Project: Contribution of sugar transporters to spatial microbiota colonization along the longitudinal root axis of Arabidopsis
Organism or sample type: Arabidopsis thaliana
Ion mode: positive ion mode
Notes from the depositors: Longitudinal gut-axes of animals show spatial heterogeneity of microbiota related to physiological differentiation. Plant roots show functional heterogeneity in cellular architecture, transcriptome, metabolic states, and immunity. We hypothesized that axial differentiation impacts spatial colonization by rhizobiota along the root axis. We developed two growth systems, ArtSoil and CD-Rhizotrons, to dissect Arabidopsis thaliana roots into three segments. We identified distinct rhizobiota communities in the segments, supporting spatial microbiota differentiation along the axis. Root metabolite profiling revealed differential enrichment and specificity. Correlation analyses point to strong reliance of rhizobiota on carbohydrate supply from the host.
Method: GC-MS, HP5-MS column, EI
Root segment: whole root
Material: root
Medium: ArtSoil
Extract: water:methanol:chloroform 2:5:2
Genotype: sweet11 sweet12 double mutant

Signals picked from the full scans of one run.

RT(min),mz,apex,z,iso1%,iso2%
22.15,503.2,3.3e4,1,52,-
22.15,369.1,2.5e4,-,-,-
22.15,267.0,1.9e4,1,27,-
22.15,415.0,1.5e4,1,38,-
22.15,401.0,1.5e4,1,34,-
22.15,505.1,1.3e4,1,36,16
22.88,221.1,1.3e5,1,23,13
22.88,355.1,1.2e5,1,37,24
22.88,281.0,1.1e5,1,28,18
22.88,73.1,7.2e4,-,-,-
22.88,295.1,4.8e4,1,29,22
22.88,415.1,1.4e4,1,38,28
22.88,401.0,1.2e4,1,39,-
22.88,429.1,9.5e4,1,42,28
22.88,341.0,3.3e4,1,32,27
22.88,503.2,3.3e4,1,52,-
22.88,369.1,2.5e4,1,37,27
22.88,267.0,1.7e4,1,31,26
22.88,327.0,1.4e4,1,32,26
22.88,505.2,1.2e4,1,35,19
23.32,129.0,1.2e4,-,-,-
23.70,221.1,6.5e4,1,24,14
23.70,281.0,6.2e4,1,29,18
23.70,355.1,6.0e4,1,37,24
23.70,73.1,4.7e4,-,-,-
23.70,429.1,4.1e4,-,-,-
23.70,295.1,2.2e4,1,33,21
23.70,430.1,1.9e4,-,-,-
23.70,503.1,1.6e4,1,50,-
23.71,341.0,2.0e4,1,31,26
23.71,431.1,1.2e4,1,34,16
23.71,369.1,1.2e4,1,40,30
23.92,95.1,2.0e4,-,-,-
23.92,131.1,1.5e4,-,-,-
23.92,81.1,1.4e4,-,-,-
23.92,161.1,1.3e4,-,-,-
23.92,105.0,1.3e4,-,-,-
23.92,159.1,1.3e4,-,-,-
23.92,396.4,5.4e4,1,33,8
23.92,129.1,5.0e4,1,18,-
23.92,357.4,4.7e4,1,29,4
23.92,381.4,2.2e4,1,34,9
23.92,145.1,1.8e4,-,-,-
23.92,133.1,1.7e4,-,-,-
23.92,121.1,1.7e4,-,-,-
23.92,119.0,1.6e4,-,-,-
23.92,107.1,1.5e4,-,-,-
23.92,356.3,1.4e4,-,-,-
23.92,135.1,1.4e4,-,-,-
23.93,486.5,2.1e4,1,42,13
23.93,255.2,1.5e4,1,26,16
24.67,281.0,4.2e4,1,28,18
24.68,221.1,4.0e4,1,22,15
24.68,355.1,3.7e4,1,36,25
24.68,429.1,2.5e4,1,42,-
24.68,295.1,1.4e4,1,31,24
24.68,341.0,1.3e4,1,34,-
25.84,355.1,2.6e4,1,37,25
25.85,221.1,2.7e4,-,-,-
25.85,429.1,1.6e4,-,-,-
